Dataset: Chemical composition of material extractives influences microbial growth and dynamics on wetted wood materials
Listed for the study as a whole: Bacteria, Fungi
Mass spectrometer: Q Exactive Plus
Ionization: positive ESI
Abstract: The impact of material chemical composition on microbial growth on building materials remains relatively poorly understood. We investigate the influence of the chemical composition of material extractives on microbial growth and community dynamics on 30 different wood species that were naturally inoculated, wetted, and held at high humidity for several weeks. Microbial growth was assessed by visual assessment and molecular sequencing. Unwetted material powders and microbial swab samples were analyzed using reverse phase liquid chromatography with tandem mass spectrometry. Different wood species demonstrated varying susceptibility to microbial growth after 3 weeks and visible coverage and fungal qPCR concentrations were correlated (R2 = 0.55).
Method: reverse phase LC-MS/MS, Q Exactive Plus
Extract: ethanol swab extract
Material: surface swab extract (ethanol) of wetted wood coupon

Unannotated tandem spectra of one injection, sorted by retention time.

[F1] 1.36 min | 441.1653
#mass|RelativeIntensity
104.107|100
258.110|30
184.063|17
263.011|4
86.096|2
105.110|2
258.136|2
124.039|2
305.020|1
185.067|1
125.000|1
245.001|1

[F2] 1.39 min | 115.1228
#mass|RelativeIntensity
115.123|100
58.065|31
70.065|22
98.096|16
113.107|4
81.070|1

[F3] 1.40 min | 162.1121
#mass|RelativeIntensity
162.112|100
116.107|19
103.039|11
60.081|10
85.028|6
144.065|5
98.060|5
116.070|5
102.091|4
71.049|3
102.055|2
144.102|2
105.033|2
133.064|1
84.044|1
69.034|1
145.066|1
121.065|1
117.110|1
74.060|1
73.028|1
115.086|1

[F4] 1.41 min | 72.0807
#mass|RelativeIntensity
72.081|100
55.055|93
57.058|33
53.039|5
56.050|4

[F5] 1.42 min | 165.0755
#mass|RelativeIntensity
69.033|100
83.049|29
85.028|29
147.065|23
111.044|19
165.075|17
99.044|16
129.054|12
57.034|11
81.033|11
61.028|10
104.107|7
71.049|6
73.028|3
70.037|3
103.039|3
55.054|3
87.044|3
82.013|3
55.018|1
91.039|1
117.054|1

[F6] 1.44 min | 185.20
#mass|RelativeIntensity
104.107|100
185.201|45
105.110|16
86.096|4
60.081|1
69.033|1

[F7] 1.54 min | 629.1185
#mass|RelativeIntensity
243.054|100
322.035|74
237.005|70
104.107|69
297.027|68
415.055|62
312.012|49
255.016|45
184.064|34
193.039|28
199.976|27
296.030|22
236.008|13
311.005|12
313.022|12
247.049|11
323.008|10
309.025|10
272.996|9
233.035|8
375.871|8
294.243|6

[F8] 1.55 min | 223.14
#mass|RelativeIntensity
223.144|100
149.023|69
166.086|58
192.102|13
95.013|11
152.070|11
177.054|10
138.055|6
124.039|6
101.060|5
176.128|4
130.086|4
150.026|4
167.089|3
84.081|3
127.123|2
69.033|2
104.107|2
134.027|1
102.054|1
72.080|1
126.055|1

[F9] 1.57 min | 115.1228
#mass|RelativeIntensity
115.123|100
58.065|34
98.096|16
70.065|7
113.107|4
81.070|2
59.069|1
99.100|1
69.070|1
75.026|1
55.018|1
88.076|1

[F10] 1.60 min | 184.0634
#mass|RelativeIntensity
104.107|100
184.064|93
69.033|11
105.110|4
86.096|4
83.049|2
111.044|2
85.028|2
60.081|1
70.037|1
99.044|1
147.065|1

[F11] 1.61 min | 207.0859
#mass|RelativeIntensity
81.033|100
69.033|66
115.039|57
97.028|49
85.028|48
73.028|36
153.054|15
87.044|14
57.034|13
125.023|12
133.049|11
73.065|9
97.065|7
71.013|4
55.018|4
79.054|3
61.028|3
161.045|3
99.044|3
113.022|2
98.031|2
82.037|2

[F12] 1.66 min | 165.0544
#mass|RelativeIntensity
123.044|100
69.033|60
119.049|37
147.044|20
83.049|19
95.049|19
85.028|18
147.065|11
99.044|11
111.044|10
57.034|8
124.047|7
61.029|7
91.054|6
129.054|6
165.055|6
81.033|6
73.064|5
87.044|4
71.049|4
73.028|4
59.049|3

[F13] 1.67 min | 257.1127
#mass|RelativeIntensity
257.112|100
104.107|80
240.086|73
125.071|61
124.039|33
85.028|27
69.033|16
215.912|15
108.044|14
197.901|8
74.060|7
184.063|7
193.930|7
180.028|5
171.921|5
240.133|4
192.934|4
190.049|4
97.028|4
213.159|4
79.923|4
89.115|4

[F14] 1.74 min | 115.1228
#mass|RelativeIntensity
115.123|100
58.065|34
98.096|15
74.060|6
113.107|5
88.076|4
70.065|3
69.070|2
81.070|1
75.026|1
79.054|1
99.100|1
59.068|1
73.064|1
56.050|1

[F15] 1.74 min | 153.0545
#mass|RelativeIntensity
81.033|100
69.033|44
73.065|33
97.028|31
110.035|23
89.059|20
125.059|19
153.054|16
112.967|14
57.034|12
135.101|11
136.014|11
99.044|11
93.070|9
71.940|8
93.033|8
107.085|7
65.038|7
111.044|7
71.049|7
95.049|6
107.049|6

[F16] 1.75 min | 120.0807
#mass|RelativeIntensity
120.081|100
103.054|25
91.054|12
93.070|10
92.057|1
84.959|1
77.038|1
115.964|1
95.049|1
104.058|1
79.054|1
74.060|1

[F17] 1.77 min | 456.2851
#mass|RelativeIntensity
224.128|100
60.081|21
165.054|18
225.131|5
147.044|4
123.043|4
233.164|3
119.049|2
247.078|2
72.080|2
105.033|1

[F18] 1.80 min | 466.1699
#mass|RelativeIntensity
233.164|100
105.033|28
234.168|24
271.060|23
176.107|19
295.060|4
122.879|4
81.069|4
81.047|3

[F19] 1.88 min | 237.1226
#mass|RelativeIntensity
195.930|100
120.081|97
166.086|77
136.931|61
180.102|57
109.028|52
192.138|49
213.940|25
154.941|20
172.914|12
98.984|11
177.957|10
206.117|9
121.084|5
127.123|4
237.124|3
109.064|3
210.114|3
67.054|3
168.957|3
81.070|2
89.060|2

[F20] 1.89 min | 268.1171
#mass|RelativeIntensity
205.049|100
250.107|63
74.060|59
195.101|55
223.060|43
163.039|43
179.070|36
177.091|32
166.086|30
120.080|29
98.984|26
250.880|23
113.964|13
181.049|12
151.075|8
251.109|8
244.867|7
170.914|6
112.095|6
251.282|6
121.122|5
69.101|5

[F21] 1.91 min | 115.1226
#mass|RelativeIntensity
115.123|100
58.065|31
98.096|16
113.107|4
88.075|4
70.065|3
69.070|3
75.026|3
81.070|1
79.054|1
99.100|1
59.069|1
97.064|1
73.065|1
56.965|1

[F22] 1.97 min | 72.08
#mass|RelativeIntensity
72.081|100
55.054|15
57.057|15
52.022|7
56.890|6
62.143|6
52.436|5

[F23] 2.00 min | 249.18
#mass|RelativeIntensity
161.096|100
118.078|22
151.075|13
135.044|10
215.090|10
179.070|8
176.119|7
160.124|7
197.081|6
162.100|6
117.959|5
167.070|5
133.064|4
158.961|4
96.961|2
104.053|2
123.080|2
149.059|2
150.067|2
56.050|2
133.101|2
98.984|2

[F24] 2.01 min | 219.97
#mass|RelativeIntensity
105.033|100
106.037|10
162.091|8
113.107|5
130.008|3
77.038|2
163.095|2
89.059|2
180.814|2
102.894|1
121.162|1
63.091|1

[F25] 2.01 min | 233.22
#mass|RelativeIntensity
105.033|100
176.107|16
151.075|11
127.123|8
217.107|7
106.037|4
179.070|4
173.081|4
162.091|3
202.123|3
77.038|3
123.080|3
192.933|1
155.070|1
95.049|1
133.065|1

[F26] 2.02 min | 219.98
#mass|RelativeIntensity
105.033|100
162.092|9
106.036|6
130.008|3
130.966|3
142.076|2
80.962|2
59.965|2

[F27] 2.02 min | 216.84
#mass|RelativeIntensity
173.080|100
155.070|76
111.044|37
83.049|13
69.070|8

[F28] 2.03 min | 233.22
#mass|RelativeIntensity
105.033|100
176.107|16
151.075|12
217.107|11
127.123|8
106.037|6
173.081|4
179.070|4
162.091|4
77.038|4
192.933|2
202.122|2
123.080|2
155.070|2
169.086|2
95.049|2
177.110|2
133.064|1

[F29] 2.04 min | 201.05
#mass|RelativeIntensity
98.984|100
127.015|34
129.054|18
69.033|11
99.044|8
165.076|8
111.044|7
83.049|7
88.075|6
147.065|5
57.034|5
81.033|5
130.008|3
85.028|3
139.075|3
183.086|3
137.964|3
130.058|3
111.968|2
184.169|2
71.049|1
184.064|1

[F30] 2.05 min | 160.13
#mass|RelativeIntensity
86.096|100
113.964|73
118.032|29
133.064|22
75.026|20
92.052|16
97.969|14
141.958|9
72.937|8
56.942|7
160.133|6
136.042|5
127.979|5
87.100|5
117.070|3
74.042|2
95.085|2
101.059|2
97.065|1
105.069|1
93.037|1
114.054|1

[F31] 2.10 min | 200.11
#mass|RelativeIntensity
98.984|100
127.015|37
129.054|26
69.034|15
99.044|14
165.076|12
111.044|10
83.049|9
147.065|9
183.086|7
81.033|7
57.034|6
85.028|5
69.070|5
100.112|4
88.076|4
182.190|3
137.964|3
83.085|2
111.117|2
139.075|2
71.049|2

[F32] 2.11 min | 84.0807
#mass|RelativeIntensity
84.080|100
56.050|30
67.054|18
55.054|17
54.017|14

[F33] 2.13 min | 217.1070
#mass|RelativeIntensity
155.070|100
173.081|86
217.107|57
111.044|56
83.049|22
101.060|13
69.070|10
199.096|9
156.073|7
122.019|7
104.008|6
174.084|6
111.117|6
89.059|6
55.054|5
98.984|5
112.047|3
72.080|2
127.015|2
129.070|2
129.054|2
127.076|2

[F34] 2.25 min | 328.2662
#mass|RelativeIntensity
98.984|100
75.026|58
215.139|26
70.065|26
229.155|15
93.037|4
195.238|4

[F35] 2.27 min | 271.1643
#mass|RelativeIntensity
271.165|100
117.959|67
115.964|64
96.961|29
158.961|25
128.951|22
207.065|5
114.971|5
122.024|5
259.122|5
55.934|4
83.889|4
58.976|4
65.947|3
59.049|3

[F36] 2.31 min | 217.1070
#mass|RelativeIntensity
155.070|100
173.081|83
217.107|53
111.044|50
83.049|22
69.070|11
101.060|11
199.097|9
104.008|7
122.019|7
55.054|6
86.060|6
182.081|5
111.117|5
174.084|4
154.086|4
127.075|4
89.060|4
156.074|2
129.054|2
85.064|2
129.070|2

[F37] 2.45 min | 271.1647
#mass|RelativeIntensity
271.165|100
115.964|60
117.959|47
96.961|25
158.961|25
128.951|17
114.972|6
70.958|5
204.910|4
89.059|3
74.937|3
99.052|3
149.096|3
55.935|3

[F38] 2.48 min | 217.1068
#mass|RelativeIntensity
155.070|100
173.081|86
217.107|53
111.044|51
83.049|25
101.060|11
69.070|9
199.096|8
111.117|8
122.019|6
156.074|5
104.008|5
89.059|5
55.054|4
129.054|4
85.065|2
83.085|2
174.083|2
89.023|2
67.054|2
95.085|2
129.070|1

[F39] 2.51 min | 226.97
#mass|RelativeIntensity
113.964|100
199.217|17
72.937|15
112.967|5
127.979|4
99.969|3
131.974|2
126.018|2
116.070|1

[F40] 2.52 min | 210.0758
#mass|RelativeIntensity
126.018|100
144.029|71
135.044|39
100.039|33
95.049|33
56.965|33
115.123|32
149.060|30
192.065|27
67.054|23
84.960|19
83.049|16
210.076|14
182.081|12
105.033|12
129.018|10
97.991|8
154.086|4
148.075|4
96.052|4
120.080|4
111.008|3

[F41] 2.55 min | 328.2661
#mass|RelativeIntensity
98.984|100
75.026|72
70.065|56
215.138|50
229.155|32
183.150|6
286.219|6
86.096|5
179.882|4
64.077|3

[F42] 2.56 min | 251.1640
#mass|RelativeIntensity
120.057|100
149.023|73
56.965|33
162.099|31
161.096|24
59.049|17
152.046|16
163.075|15
105.033|8
97.991|8
55.934|7
119.957|6
84.960|5
118.943|5
119.081|5
160.054|4
69.924|3

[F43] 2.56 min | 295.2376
#mass|RelativeIntensity
157.049|100
115.039|31
129.018|26
149.023|22
295.237|20
158.053|13
89.939|12
186.968|9
135.845|6
90.911|5

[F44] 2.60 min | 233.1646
#mass|RelativeIntensity
105.033|100
119.049|98
217.107|67
233.165|59
173.081|37
155.070|24
176.107|16
111.044|15
56.965|9
119.957|9
84.959|8
120.052|7
127.123|7
151.075|4
101.060|3
106.037|3
77.038|2
199.095|2
95.049|2
223.081|2
83.049|2
90.947|2

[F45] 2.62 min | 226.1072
#mass|RelativeIntensity
113.963|100
163.039|32
208.096|26
72.937|11
112.966|10
127.979|5
143.959|5
99.969|5
199.217|4
111.968|4
85.028|3
129.138|3
130.142|3
117.979|3
209.100|2
126.018|2
97.028|2
98.961|2
105.934|1
55.934|1
73.945|1
71.940|1

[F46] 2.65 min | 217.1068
#mass|RelativeIntensity
155.070|100
173.081|82
217.106|54
111.044|53
83.049|22
69.070|13
101.060|11
199.096|6
111.117|6
156.073|5
89.059|5
174.083|4
85.064|4
122.019|4
104.008|4
55.054|3
127.075|3
129.069|2
83.085|2
126.972|2
153.091|1
67.054|1

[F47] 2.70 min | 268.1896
#mass|RelativeIntensity
113.964|100
195.102|50
177.091|27
98.984|16
72.937|8
72.961|7
161.096|5
265.824|4
127.980|4
111.971|4
175.012|4

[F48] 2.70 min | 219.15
#mass|RelativeIntensity
105.033|100
139.075|45
219.149|45
167.070|23
130.008|12
162.091|11
89.060|11
111.080|10
185.081|9
106.037|3
93.070|3
57.070|2
156.074|2
83.086|2
121.065|2
113.107|2
77.039|2
174.085|2
134.995|2
55.054|1
136.876|1
137.995|1

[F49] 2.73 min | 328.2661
#mass|RelativeIntensity
98.984|100
75.026|46
70.065|15
229.154|8
169.134|6
215.140|5
286.218|4
117.073|4
66.942|3

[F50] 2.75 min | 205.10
#mass|RelativeIntensity
188.070|100
146.060|48
149.023|14
189.074|8
144.081|7
159.092|5
113.964|5
147.063|3
118.065|3
56.965|2
132.081|2
170.059|2
97.991|1
115.964|1
84.959|1
57.070|1

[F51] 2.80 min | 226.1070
#mass|RelativeIntensity
163.039|100
113.963|90
208.096|85
72.937|11
99.969|7
112.966|7
209.100|7
143.959|5
181.049|5
199.217|5
164.043|4
85.028|4
127.979|4
117.979|4
129.138|3
73.945|3
98.961|2
130.142|2
105.934|2
131.974|2
105.033|1
96.052|1

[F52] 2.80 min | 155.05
#mass|RelativeIntensity
98.984|100
113.963|42
72.937|19
127.015|6
109.101|4
95.085|3
67.054|2
81.070|2
127.979|2
90.948|1
93.070|1
137.096|1
109.065|1

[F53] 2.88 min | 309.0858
#mass|RelativeIntensity
98.984|100
127.015|36
155.047|18

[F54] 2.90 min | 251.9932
#mass|RelativeIntensity
123.044|100
120.057|98
194.117|90
149.023|78
56.965|63
97.991|26
180.101|20
163.075|19
84.960|12
195.120|12
59.049|10
105.033|9
152.047|9
211.005|8
101.060|8
121.060|8
235.099|8
167.070|7
229.016|6
155.118|6
98.984|6
124.048|6

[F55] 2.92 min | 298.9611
#mass|RelativeIntensity
211.004|100
192.994|43
229.015|38
200.946|33
208.944|22
178.928|7
136.930|6
98.975|6
99.073|5

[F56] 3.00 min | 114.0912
#mass|RelativeIntensity
114.091|100
58.065|13
69.070|8
79.054|7
98.096|6
96.081|5
72.937|5
97.065|3
73.065|2
67.054|2
68.049|1
72.081|1
71.049|1

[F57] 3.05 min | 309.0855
#mass|RelativeIntensity
98.984|100
127.015|39
155.046|21

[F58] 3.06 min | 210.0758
#mass|RelativeIntensity
126.018|100
149.060|64
144.029|58
95.049|41
105.033|34
115.123|31
135.044|26
56.965|25
67.054|23
100.039|23
84.959|19
83.049|15
192.066|10
210.076|8
182.080|7
59.049|6
183.186|5
167.070|5
97.991|5
96.053|4
129.051|4
109.078|4

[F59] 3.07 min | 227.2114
#mass|RelativeIntensity
129.138|100
113.963|51
227.211|24
170.154|12
199.216|7
72.937|7
130.142|5
98.984|5
196.169|4
71.085|4
101.964|3
114.091|3
145.929|2
72.080|2
74.096|2
127.979|2
145.954|2
127.015|1
163.940|1
127.123|1
129.853|1

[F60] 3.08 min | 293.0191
#mass|RelativeIntensity
251.992|100
157.049|91
223.962|73
211.004|59
195.930|58
270.004|32
192.994|26
229.014|26
156.920|24
96.961|23
207.967|23
115.039|21
228.978|14
241.972|13
129.018|12
213.941|12
200.946|12
130.966|9
188.070|7
123.838|6
209.204|5

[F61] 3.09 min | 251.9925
#mass|RelativeIntensity
120.057|100
149.023|77
56.965|31
163.075|23
211.004|18
97.991|12
121.060|11
123.043|10
192.993|9
152.046|7
187.916|7
98.984|6
105.033|6
59.049|6
84.959|6
55.934|6
136.961|5
116.083|5
80.103|5
80.097|4

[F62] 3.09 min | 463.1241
#mass|RelativeIntensity
98.984|100
155.046|85
127.015|79

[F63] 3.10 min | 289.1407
#mass|RelativeIntensity
98.984|100
127.015|45
155.047|32
119.085|9
226.143|3
73.065|1
180.138|1
89.060|1
176.091|1
135.080|1
